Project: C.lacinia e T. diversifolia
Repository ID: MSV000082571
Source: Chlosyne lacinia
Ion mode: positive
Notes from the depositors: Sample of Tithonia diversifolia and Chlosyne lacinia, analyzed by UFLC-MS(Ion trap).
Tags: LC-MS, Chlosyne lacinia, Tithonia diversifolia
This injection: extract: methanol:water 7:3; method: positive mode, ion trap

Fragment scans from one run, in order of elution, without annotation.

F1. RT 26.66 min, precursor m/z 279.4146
149.0823	302
201.0639	207
205.1845	140
211.1794	61
219.1707	999
243.0609	48

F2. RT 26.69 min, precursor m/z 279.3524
149.1404	363
175.0856	35
201.1361	71
205.1582	162
219.1322	999

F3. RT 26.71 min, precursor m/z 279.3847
149.1423	379
163.1797	47
201.1259	203
204.7731	62
205.1202	214
219.1077	999
223.1793	60
260.8667	52
261.2736	47

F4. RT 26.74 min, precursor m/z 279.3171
149.1313	614
191.1481	61
201.1698	71
204.1804	37
205.1174	131
211.0542	58
219.1496	999

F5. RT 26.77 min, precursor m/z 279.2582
149.1347	569
191.1171	35
201.1246	139
205.1770	238
217.2425	72
219.1018	999
220.9920	46
237.2728	33
261.2105	35

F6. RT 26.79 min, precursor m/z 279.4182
149.1277	368
194.0683	63
199.1797	49
201.1304	256
205.2066	134
219.1196	999
223.1358	34
256.0545	31
261.1674	66

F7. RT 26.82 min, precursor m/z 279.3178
149.0932	461
165.0858	35
201.1382	169
204.1794	42
205.0858	148
219.1109	999
237.8365	61

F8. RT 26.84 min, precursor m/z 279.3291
91.1167	61
149.1463	414
201.1534	300
205.1577	315
219.1189	999
219.2769	210
223.1167	38
233.1485	54
243.2418	46
261.2108	69

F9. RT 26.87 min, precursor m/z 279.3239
149.1386	452
159.1476	43
197.1165	52
201.1178	276
205.0801	248
206.2417	50
219.0815	999
223.1797	95
261.2038	51

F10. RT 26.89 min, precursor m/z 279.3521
149.1355	420
201.1235	191
205.0704	320
219.0962	999
219.2612	192
222.9688	49

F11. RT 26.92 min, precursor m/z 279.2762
149.1081	352
201.1357	198
205.1701	225
219.1278	999
261.2733	45

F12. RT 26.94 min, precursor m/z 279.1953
149.0982	241
189.1794	46
204.7819	40
205.0805	279
219.1323	999
237.9921	40

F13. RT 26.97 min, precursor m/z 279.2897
149.1341	659
201.1616	124
205.1610	315
219.1198	999

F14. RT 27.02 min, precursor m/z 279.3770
149.1418	666
167.0974	35
191.1137	46
201.1651	114
205.0445	407
219.1358	999

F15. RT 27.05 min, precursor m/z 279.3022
149.1195	375
201.1497	221
205.1147	207
219.1291	999
237.9606	36

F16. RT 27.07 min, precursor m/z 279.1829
149.1167	658
201.1055	208
205.1048	230
219.1228	999
242.2095	31

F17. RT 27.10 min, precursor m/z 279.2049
149.0790	502
167.0858	77
191.1116	37
201.0874	149
205.1111	236
209.1481	32
219.1578	999
233.0547	40

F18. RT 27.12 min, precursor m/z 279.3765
149.1154	445
201.1743	96
205.1637	159
219.1269	999
233.1169	31
264.1794	32

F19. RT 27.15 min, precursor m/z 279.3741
149.1547	337
201.1721	112
205.0339	212
205.1554	39
219.1058	999
220.1301	53
220.9611	42
223.2420	69
237.1795	66
261.1794	68

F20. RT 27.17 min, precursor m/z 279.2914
149.0972	421
191.1186	31
201.1150	308
205.1470	231
219.1657	999
223.1355	66

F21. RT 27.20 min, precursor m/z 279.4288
149.0805	378
173.1482	32
201.0598	88
205.0982	221
219.1026	999
236.1794	39
237.2421	34

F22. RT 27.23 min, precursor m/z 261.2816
153.1167	46
157.0859	97
173.1969	50
197.1389	117
199.1903	249
201.1682	188
203.1785	43
205.1457	66
214.1485	31
215.1401	509
217.1474	49
225.1166	58
233.2519	47
242.2101	35
243.1606	999
248.0546	161
251.9295	147
255.9606	39

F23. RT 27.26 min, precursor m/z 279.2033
149.1034	299
191.1170	46
201.1115	130
204.2449	40
205.0920	190
219.1455	999
233.1480	64

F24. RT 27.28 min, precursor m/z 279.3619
149.1002	428
201.0765	142
205.1016	270
219.1361	999

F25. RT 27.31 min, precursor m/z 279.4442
149.1139	663
201.0910	107
205.1267	79
219.1260	999
261.0547	69

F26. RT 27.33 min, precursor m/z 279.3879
149.1077	413
201.1532	184
205.1556	130
219.1143	999
261.2703	36

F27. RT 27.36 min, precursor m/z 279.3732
149.1465	278
201.0925	188
204.8707	73
205.1308	115
219.1039	999

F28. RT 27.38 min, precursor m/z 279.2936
149.1037	591
205.0865	197
219.1393	999

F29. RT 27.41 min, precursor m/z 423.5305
217.1796	63
233.2733	46
284.9918	88
311.2333	227
353.3306	999
365.1791	38
367.2442	50
368.3358	53

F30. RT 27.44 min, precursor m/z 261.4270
121.0549	84
133.1479	80
150.1477	51
163.1484	147
171.9919	84
173.1794	103
197.1793	232
201.0948	57
203.0800	297
207.1798	93
215.1752	639
225.0856	48
233.1487	221
238.9618	70
243.1776	999

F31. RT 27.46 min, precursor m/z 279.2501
149.1367	455
201.1423	111
205.0917	227
219.1398	999
225.2738	48

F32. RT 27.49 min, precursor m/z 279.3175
149.1432	524
201.1536	207
205.1355	307
219.1238	999
243.0230	31
259.1791	37

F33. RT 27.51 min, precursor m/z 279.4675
149.1145	477
201.1401	229
205.1615	274
219.0980	999
221.0232	57
223.2103	41
242.8670	32
251.0857	51
261.2733	58

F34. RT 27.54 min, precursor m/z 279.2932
81.1063	35
149.1567	596
173.1034	35
190.2018	35
201.1037	198
204.8703	37
205.2053	191
219.1342	999
223.2105	32
261.2279	50

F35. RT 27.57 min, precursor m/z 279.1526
149.1026	386
190.2421	45
191.0769	53
201.1595	140
204.1193	51
205.1092	98
219.1418	999
222.9439	52
243.1167	37
261.1660	50

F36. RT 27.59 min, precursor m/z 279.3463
80.9918	43
141.0856	117
149.1114	856
153.1795	84
201.1172	217
204.8766	100
205.1266	202
219.1408	999

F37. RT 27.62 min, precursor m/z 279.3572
149.0596	479
201.1896	202
205.0889	187
219.0931	999
219.9929	60
261.2421	50

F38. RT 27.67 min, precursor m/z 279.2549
149.0873	483
173.0856	54
191.0251	46
194.0233	48
195.1169	45
201.1341	145
205.1238	419
210.9117	42
219.1195	999

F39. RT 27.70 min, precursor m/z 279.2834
147.1480	32
149.1096	302
191.1869	42
201.0906	110
205.1859	164
219.1306	999
228.9918	44
233.1603	38

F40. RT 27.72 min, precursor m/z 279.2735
149.1187	772
201.0789	275
205.1836	298
219.1510	999
233.0862	32
261.2014	72
264.2425	43

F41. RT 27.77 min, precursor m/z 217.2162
81.0834	999
170.1143	160
175.1499	390
176.0861	465
192.9650	935

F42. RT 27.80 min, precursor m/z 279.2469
149.1014	586
191.2448	31
201.1323	127
204.8354	35
205.1565	85
219.1129	999
220.1488	64
241.7483	34
243.0542	32

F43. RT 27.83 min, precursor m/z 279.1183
149.1190	431
201.0457	54
204.8559	31
205.1403	117
219.1202	999
223.1836	44
261.1793	32

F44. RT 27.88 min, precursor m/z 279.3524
149.1177	391
201.2133	123
205.1546	132
219.1529	999
233.2419	35

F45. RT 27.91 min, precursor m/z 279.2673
149.0982	480
201.0713	144
204.9901	141
205.1749	101
219.1111	999

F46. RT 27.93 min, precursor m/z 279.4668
149.1250	566
187.1797	49
201.1716	143
205.1445	270
209.0230	39
219.0973	999
221.1177	35
241.0231	48

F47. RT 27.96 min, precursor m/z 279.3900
149.1506	269
201.1258	117
205.1618	176
215.1798	31
219.1242	999
243.1289	48

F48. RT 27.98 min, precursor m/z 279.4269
149.1159	711
165.0858	38
167.0854	41
201.1102	157
205.1825	240
219.1252	999
220.1169	49
225.1170	49

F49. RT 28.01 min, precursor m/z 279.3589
149.1380	360
150.1169	30
201.1567	210
205.1098	244
219.1559	999
233.0274	33
261.1483	64

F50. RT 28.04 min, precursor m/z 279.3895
149.1214	354
201.1292	165
205.1066	157
215.2418	52
219.1327	999

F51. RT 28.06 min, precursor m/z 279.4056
149.1119	440
173.1480	35
184.1175	30
201.1278	183
205.1107	349
219.0773	999
238.0231	55

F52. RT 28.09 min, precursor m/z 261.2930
143.1156	34
147.0540	83
197.1439	147
199.1665	115
203.0992	81
215.1534	999
220.1171	77
225.0259	61
243.1812	645
248.9294	175

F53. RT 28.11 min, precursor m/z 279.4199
149.1169	274
189.1793	35
201.1077	51
205.1504	183
219.1044	999
220.1205	43
223.1142	117
243.1351	77

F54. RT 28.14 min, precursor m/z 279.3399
149.0967	435
179.0545	36
201.0755	124
205.1184	170
219.1645	999

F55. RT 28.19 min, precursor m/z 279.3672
149.1371	702
176.1795	48
201.1618	328
205.1061	187
219.1235	999
243.1168	34
250.3043	42

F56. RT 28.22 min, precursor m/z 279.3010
149.1377	614
165.1481	91
201.0746	111
205.0251	348
205.2252	30
219.1079	999
223.1170	123
261.2491	72

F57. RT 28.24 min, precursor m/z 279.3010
149.0887	462
166.0855	32
191.2208	32
201.0975	107
205.1341	275
215.1482	67
219.1283	999
220.1465	37
223.1482	38

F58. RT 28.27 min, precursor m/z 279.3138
149.1136	908
166.8977	37
201.0966	182
204.9809	139
219.1080	999

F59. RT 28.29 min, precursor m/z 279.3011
149.1235	490
173.0856	35
201.0795	92
204.8870	41
205.1590	132
219.1133	999
222.9954	34

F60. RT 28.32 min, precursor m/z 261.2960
159.1795	170
187.1324	432
197.1579	232
201.1797	188
215.1795	999
219.0990	92
242.3043	125
243.1349	550

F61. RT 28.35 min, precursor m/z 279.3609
149.0784	446
201.1936	96
205.1214	278
219.1404	999
261.1169	32

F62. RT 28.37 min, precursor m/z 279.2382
149.1387	830
201.1340	196
204.1480	33
205.2121	201
211.1482	69
219.1093	999
233.0541	44
261.1876	89

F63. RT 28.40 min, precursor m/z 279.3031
149.1169	639
201.1320	167
205.1454	431
219.1356	999
261.0246	88

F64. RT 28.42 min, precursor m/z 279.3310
149.1082	363
191.1171	54
201.1056	132
205.0817	163
219.1556	999

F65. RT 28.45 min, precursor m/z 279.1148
149.1246	420
197.1797	39
201.1235	138
205.1642	337
210.1795	37
219.1342	999

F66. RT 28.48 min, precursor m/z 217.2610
151.9291	602
173.2105	449
176.1289	999
198.1480	601

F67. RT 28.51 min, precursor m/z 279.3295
149.1467	491
193.9608	45
201.1659	211
204.8641	72
205.1973	300
219.1234	999

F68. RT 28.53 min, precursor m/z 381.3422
163.1792	74
165.2103	80
169.2161	329
171.1964	137
181.1701	247
182.1485	103
197.1736	630
199.1993	594
201.1689	375
205.0531	94
215.1738	854
225.1912	335
231.0857	77
243.1416	999
247.2874	158
261.1874	801
293.2134	96
311.1170	94

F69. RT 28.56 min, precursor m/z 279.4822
149.0791	319
173.1335	73
194.0835	37
201.0769	164
205.1304	202
219.1405	999
254.8357	53
260.8371	33

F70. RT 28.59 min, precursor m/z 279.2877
149.1272	340
201.1110	118
205.1217	88
219.1039	999

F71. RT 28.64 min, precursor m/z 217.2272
169.8256	272
171.1328	679
174.1789	338
174.9639	999
175.1962	406
189.8993	755
193.1467	70

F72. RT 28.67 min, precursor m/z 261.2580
135.0857	82
159.1480	205
173.1479	60
197.1900	356
199.2023	244
201.1181	369
201.2275	37
203.0380	165
214.1484	114
215.1430	279
217.2105	99
225.2067	199
233.2102	81
243.1558	999
246.1793	163

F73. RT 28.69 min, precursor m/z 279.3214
149.0450	461
194.0545	47
201.1910	255
205.1340	152
218.7771	54
219.1127	999
221.1483	42
223.1794	53
237.2733	111
261.1169	51

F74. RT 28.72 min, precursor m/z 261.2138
145.0858	93
155.0545	203
156.1479	84
169.2106	51
171.2108	155
173.1356	115
187.2421	300
197.1476	360
201.1083	297
203.1439	233
217.1792	74
219.1169	247
243.1815	999
